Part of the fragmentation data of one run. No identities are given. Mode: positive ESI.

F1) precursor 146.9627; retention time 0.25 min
M/Z|Rel. Int.
84.0439|604
84.0805|999
95.0185|52
108.9594|125
114.9716|88
119.0069|52
119.9784|103
124.9617|55
130.0514|55
130.0862|137

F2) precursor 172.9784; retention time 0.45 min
M/Z|Rel. Int.
84.9598|999
86.9903|50
88.9518|52
90.9484|272
91.9027|52
102.9493|72
102.9703|176
104.9628|182
105.0019|63
113.9644|129
114.0604|124
114.9737|190
115.0086|55
118.9384|105
123.0134|96
126.0277|66
126.9745|110
128.9500|228
130.9468|61
136.9285|74
136.9535|259
138.9919|91
139.0415|83
146.9601|173
146.9983|143
154.9391|118
165.0052|61
167.0251|83

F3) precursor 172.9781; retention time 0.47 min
M/Z|Rel. Int.
82.0634|101
84.9588|999
87.9914|82
90.9460|85
91.9549|122
97.0903|78
102.9734|167
104.9606|57
105.9346|59
107.9561|90
114.9734|64
116.9739|52
116.9928|113
118.9414|54
119.0112|94
119.9493|191
120.9865|115
122.9702|144
125.9603|148
126.9734|90
129.0225|73
131.9775|66
135.9420|54
136.9526|163
144.9978|78
146.9617|45
154.9417|61
154.9667|75

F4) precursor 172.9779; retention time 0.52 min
M/Z|Rel. Int.
74.9498|230
78.9975|143
82.0151|113
83.0830|130
84.9611|999
86.9619|117
89.9036|107
90.9476|280
91.9547|130
97.9700|163
98.9868|120
102.9687|137
107.9521|107
108.9569|110
110.0151|103
113.9623|340
114.9740|336
116.0298|127
118.9459|216
119.9513|413
120.9822|313
122.9570|103
128.9493|113
131.9779|156
136.9543|230
141.9580|166
146.9599|343
154.0874|103

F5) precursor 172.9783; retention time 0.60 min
M/Z|Rel. Int.
83.0659|152
84.9597|999
86.9958|131
88.0139|127
88.9543|113
89.9381|205
90.9027|109
97.9710|106
102.9686|180
114.9719|212
118.9211|127
120.9593|106
120.9800|134
123.9475|201
126.9718|81
128.9543|247
130.9425|117
136.9188|78
136.9543|169
142.0218|49
143.9986|169
146.9711|222
148.9802|184
158.0936|173
166.9657|106

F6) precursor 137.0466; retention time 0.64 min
M/Z|Rel. Int.
90.9471|110
100.9426|39
110.0342|311
111.9588|37
118.0322|65
119.0340|206
125.9645|67
137.0480|999

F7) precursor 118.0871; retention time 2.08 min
M/Z|Rel. Int.
94.9444|118
108.9554|122
118.0863|999

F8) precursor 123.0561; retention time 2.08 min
M/Z|Rel. Int.
80.0501|538
96.0446|113
106.0301|36
123.0573|999

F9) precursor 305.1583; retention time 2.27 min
M/Z|Rel. Int.
81.0706|514
83.0506|425
84.0433|405
84.0843|593
97.0042|662
97.0675|900
105.0687|593
109.0417|445
119.0851|494
121.0869|999
123.0831|722
131.0918|494
135.0487|405
137.0835|603
139.1113|564
145.0572|405
146.0743|484
153.0621|395
156.0554|405
165.0759|415
171.0806|751
181.1339|415
186.1316|959
190.0851|465
204.9435|415
255.0376|475
285.0987|425
303.1829|484

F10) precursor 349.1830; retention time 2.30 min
M/Z|Rel. Int.
79.0545|149
81.0310|118
84.0799|234
91.0529|231
94.0684|125
96.0815|121
97.0637|249
102.0567|121
109.0653|179
110.0722|325
111.0779|155
115.0432|152
122.1009|158
123.0808|285
125.0047|152
135.0872|161
136.0623|134
139.0063|191
143.1084|143
145.1034|152
152.0847|125
157.0504|164
175.1227|125
199.1799|121
208.0519|152
214.0958|131
338.0088|128
349.1852|999

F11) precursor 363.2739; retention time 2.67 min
M/Z|Rel. Int.
75.0266|53
79.0531|38
81.0694|51
93.0358|35
93.0709|48
118.9936|29
119.0850|54
121.0122|189
122.0136|39
122.9941|38
123.0823|53
129.0707|40
135.0802|30
137.0088|158
137.0935|38
151.1145|30
153.0034|150
155.0204|210
156.9980|207
171.0151|999
172.0133|32
172.9978|46
173.0113|71
189.0234|44
203.0558|32
251.1511|42
252.1721|38
361.2096|30

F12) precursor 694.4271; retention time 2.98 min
M/Z|Rel. Int.
86.0971|257
104.1084|25
125.0009|215
184.0744|999
185.0782|28

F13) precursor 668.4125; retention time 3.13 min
M/Z|Rel. Int.
81.0332|57
86.0968|297
95.0847|25
98.9838|31
104.1078|26
125.0007|293
184.0742|999
185.0783|72
618.3703|22

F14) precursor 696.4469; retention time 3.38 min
M/Z|Rel. Int.
81.0706|26
86.0966|235
104.1077|24
125.0014|215
184.0747|999
185.0781|66

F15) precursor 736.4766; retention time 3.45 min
M/Z|Rel. Int.
81.0698|22
86.0968|250
104.1073|32
125.0006|193
184.0748|999
185.0770|56
477.3567|29

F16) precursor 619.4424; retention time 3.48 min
M/Z|Rel. Int.
81.0711|34
86.0965|337
87.1010|22
91.0533|35
97.0662|28
98.9844|26
104.1085|29
113.0610|24
125.0010|250
143.0094|21
184.0744|999
185.0764|61
619.4411|407

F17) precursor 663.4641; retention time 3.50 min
M/Z|Rel. Int.
79.0538|26
81.0330|22
81.0691|42
86.0971|310
87.0997|23
95.0498|35
98.9861|54
125.0006|278
184.0753|999
185.0751|52
341.3085|32
479.3397|32
663.4666|500

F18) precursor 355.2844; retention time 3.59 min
M/Z|Rel. Int.
82.0734|176
83.0859|167
93.0690|158
97.0987|190
98.9832|127
107.0835|212
108.0452|163
116.9836|145
117.0581|154
123.0792|140
123.1201|158
137.1366|149
143.0004|145
148.0899|149
149.0978|149
164.1436|176
165.0276|131
168.0843|131
182.9259|122
184.0790|230
190.9250|145
202.9416|194
255.2200|118
274.0320|181
286.2560|163
303.2887|122
337.3324|158
355.2807|999

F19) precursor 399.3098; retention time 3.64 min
M/Z|Rel. Int.
79.0534|56
81.0332|58
81.0670|71
87.0062|81
96.0917|56
97.0674|72
99.0816|49
105.0693|53
109.1010|124
116.9733|74
117.0004|65
120.9789|44
123.0827|62
129.0182|325
137.0806|48
139.0015|64
140.9545|48
159.0014|74
161.0107|56
185.0830|161
187.9261|53
192.9185|53
193.0865|48
194.9878|53
203.1150|44
237.9967|64
335.2906|48
399.3061|999

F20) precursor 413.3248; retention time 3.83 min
M/Z|Rel. Int.
79.0564|70
81.0747|149
86.0982|99
93.0731|60
95.0850|171
105.0455|58
105.9808|68
112.0839|62
121.0627|66
124.0815|52
125.0035|70
125.0768|66
127.1388|97
135.0866|50
166.9976|76
173.9270|41
184.0707|128
202.9942|78
231.0219|56
272.0870|45
279.2300|56
280.3008|76
293.9109|99
306.9067|41
313.1939|56
354.3318|74
360.3808|33
413.3258|999

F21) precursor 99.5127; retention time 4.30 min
M/Z|Rel. Int.
88.0037|599
89.0008|507
93.9454|522
97.0104|999
98.0088|799

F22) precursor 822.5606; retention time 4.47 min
M/Z|Rel. Int.
86.0968|232
98.9833|20
125.0008|148
184.0743|999
185.0770|70

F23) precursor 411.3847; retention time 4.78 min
M/Z|Rel. Int.
80.0632|194
81.0686|582
82.0741|302
95.0886|338
103.0734|295
105.0431|230
109.1011|999
125.0006|345
136.0773|216
157.0830|216
175.9952|230
176.0560|129
180.1018|324
184.0723|410
190.9254|216
196.9689|295
210.9304|201
222.0900|223
264.2651|259
266.9576|288
292.1754|259
292.2542|122
310.3120|144
352.9905|223
389.3313|115
406.0354|86
406.1124|122
409.3290|266

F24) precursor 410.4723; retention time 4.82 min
M/Z|Rel. Int.
79.0569|75
81.0576|59
82.0661|81
86.0915|79
87.1010|94
91.0560|59
109.1027|92
119.0829|81
124.9987|92
143.0866|101
147.0006|70
155.0135|83
171.0110|61
183.0321|96
184.0750|57
186.0133|110
192.9006|105
199.0292|66
200.0495|68
205.0043|77
213.9430|53
242.2798|75
253.0614|77
254.9497|59
270.3157|92
282.3025|66
390.9870|48
410.4705|999

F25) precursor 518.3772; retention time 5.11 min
M/Z|Rel. Int.
81.0737|61
97.0286|55
98.9868|53
99.0443|44
108.9606|48
147.1162|79
151.9952|52
173.0331|200
184.0758|73
198.0517|46
214.9803|42
229.1001|45
248.9715|58
249.0693|999
250.0710|194
304.2285|50
305.1337|703
306.1360|258
307.1313|42
308.8156|42
334.3615|49
361.1942|854
362.1951|333
417.2557|446
418.2620|49
426.3429|42
473.3197|377
474.3266|57

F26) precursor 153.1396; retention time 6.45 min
M/Z|Rel. Int.
83.0646|154
110.0658|97
125.1130|114
136.0887|160
137.0972|154
153.1361|999

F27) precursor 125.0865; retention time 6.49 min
M/Z|Rel. Int.
80.0489|142
81.0526|203
82.0399|124
83.0601|505
84.0378|65
84.0525|58
97.0763|127
101.9465|98
105.0441|109
107.0644|131
125.0863|999

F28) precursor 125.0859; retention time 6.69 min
M/Z|Rel. Int.
80.0521|193
83.0592|247
84.0430|156
84.0656|215
85.0515|252
110.0806|70
125.0829|999

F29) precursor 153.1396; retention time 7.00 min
M/Z|Rel. Int.
79.0562|52
107.0629|54
109.0882|34
110.0688|103
124.0877|105
138.1143|49
153.1411|999

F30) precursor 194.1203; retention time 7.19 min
M/Z|Rel. Int.
107.0489|461
125.0801|77
135.0445|999
137.0381|55
150.1075|128
194.1189|162

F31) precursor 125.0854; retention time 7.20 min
M/Z|Rel. Int.
83.0592|999
109.0503|153
125.0851|612

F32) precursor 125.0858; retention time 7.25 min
M/Z|Rel. Int.
81.0442|191
83.0593|415
84.0452|124
84.0610|211
84.0809|211
107.0590|120
110.9602|178
125.0836|999

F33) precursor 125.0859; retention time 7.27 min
M/Z|Rel. Int.
78.0331|162
83.0613|999
84.0432|428
84.0615|186
97.0476|200
107.0583|124
125.0845|966

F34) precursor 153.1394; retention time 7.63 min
M/Z|Rel. Int.
84.0567|68
98.0856|153
107.0571|23
110.0719|115
111.0546|60
122.0964|49
123.0775|42
124.0862|164
125.0700|60
125.1130|85
153.1408|999

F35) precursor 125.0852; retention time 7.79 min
M/Z|Rel. Int.
80.0480|202
81.0531|139
83.0600|999
84.0413|119
84.0555|99
85.0520|91
91.0584|194
96.0678|91
98.0610|123
107.0604|555
125.0861|757

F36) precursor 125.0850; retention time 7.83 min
M/Z|Rel. Int.
83.0613|999
84.0386|224
84.0590|109
97.0472|101
107.0474|95
125.0835|473

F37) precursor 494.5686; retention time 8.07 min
M/Z|Rel. Int.
85.1019|37
89.0608|28
125.0059|23
136.1174|30
138.0920|23
159.0654|21
161.1284|23
175.0558|25
184.0723|19
191.1509|21
197.0147|19
243.2870|29
251.7579|20
254.2721|37
256.2675|9
282.3162|19
319.2047|27
381.4275|15
474.4375|11
490.1304|16
492.5140|20
492.5501|27
494.5661|999

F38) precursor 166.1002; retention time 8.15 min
M/Z|Rel. Int.
83.0596|236
107.0602|90
108.0633|93
109.0542|108
121.0887|67
123.0682|96
124.0869|999
125.0699|117
149.0685|99

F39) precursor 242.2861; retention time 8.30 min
M/Z|Rel. Int.
79.0535|50
84.0453|115
85.1006|90
131.0741|93
133.0892|103
135.0740|90
148.0860|112
157.1021|103
213.0750|96
240.2685|56
242.2895|999

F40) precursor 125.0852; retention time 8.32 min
M/Z|Rel. Int.
80.0471|84
81.0509|255
83.0592|999
84.0421|134
84.0578|117
85.0615|54
96.0455|52
97.0752|73
100.9487|36
107.0625|132
109.0509|63
109.0746|59
125.0886|561

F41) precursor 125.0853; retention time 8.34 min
M/Z|Rel. Int.
80.0459|104
81.0515|148
82.0645|89
83.0608|999
84.0563|109
84.0792|79
107.0580|171
110.0856|111
114.0160|69
125.0869|640

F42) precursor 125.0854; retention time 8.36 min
M/Z|Rel. Int.
74.9363|60
80.0514|299
83.0617|999
84.0563|306
85.0583|104
107.0628|268
108.0805|79
125.0829|753

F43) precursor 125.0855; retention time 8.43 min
M/Z|Rel. Int.
81.0488|150
83.0609|999
84.0528|297
84.0907|82
95.0643|56
97.0801|62
100.9480|103
107.0618|426
108.0639|150
125.0858|770

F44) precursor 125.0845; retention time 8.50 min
M/Z|Rel. Int.
79.0363|68
82.9353|85
83.0607|987
84.0432|295
84.0564|179
96.0443|143
107.0274|73
108.0691|116
109.0905|102
125.0864|999

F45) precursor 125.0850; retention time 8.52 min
M/Z|Rel. Int.
83.0602|944
84.0585|292
97.0895|90
107.0607|160
108.0626|75
116.9702|67
123.0289|112
125.0854|999

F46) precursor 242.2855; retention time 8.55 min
M/Z|Rel. Int.
90.0554|241
91.0514|397
113.0178|722
121.0776|193
129.0517|999
145.0700|241
172.1143|493
198.1135|277
204.1315|361
224.0862|313
224.1648|313

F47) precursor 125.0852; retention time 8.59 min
M/Z|Rel. Int.
78.0335|47
81.0502|56
83.0618|999
84.0566|287
85.0353|29
97.0789|34
107.0612|84
108.0564|50
125.0858|419

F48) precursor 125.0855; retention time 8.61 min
M/Z|Rel. Int.
80.0507|115
83.0602|999
84.0551|187
97.0476|36
107.0594|57
108.0625|44
110.9450|66
125.0868|643

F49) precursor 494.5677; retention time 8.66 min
M/Z|Rel. Int.
81.0673|37
83.0858|30
86.0977|39
95.0866|48
97.1038|43
104.1033|38
109.1043|75
145.0878|30
184.0459|51
184.0772|38
210.9304|39
223.0945|55
270.3242|50
282.3106|26
284.2990|19
342.3123|48
367.1995|31
392.9906|38
396.2161|38
494.5667|999

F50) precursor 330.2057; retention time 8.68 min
M/Z|Rel. Int.
80.0484|104
81.0732|119
83.0604|393
107.0625|119
109.1013|67
124.0863|999
125.0937|54
133.0627|73
134.0997|96
148.0859|135
150.0817|56
157.1255|60
161.1185|69
165.1154|296
190.1018|65
190.1150|75
191.1014|69
203.1140|62
207.1234|162
208.1269|96
209.1275|52
255.0909|56
330.2081|67

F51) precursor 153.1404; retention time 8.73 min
M/Z|Rel. Int.
94.0457|120
96.0770|63
98.0873|77
99.9068|43
111.0912|97
125.0719|97
125.1062|83
136.0755|120
153.1412|999

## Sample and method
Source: Mus musculus
Acquired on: maXis
Preparation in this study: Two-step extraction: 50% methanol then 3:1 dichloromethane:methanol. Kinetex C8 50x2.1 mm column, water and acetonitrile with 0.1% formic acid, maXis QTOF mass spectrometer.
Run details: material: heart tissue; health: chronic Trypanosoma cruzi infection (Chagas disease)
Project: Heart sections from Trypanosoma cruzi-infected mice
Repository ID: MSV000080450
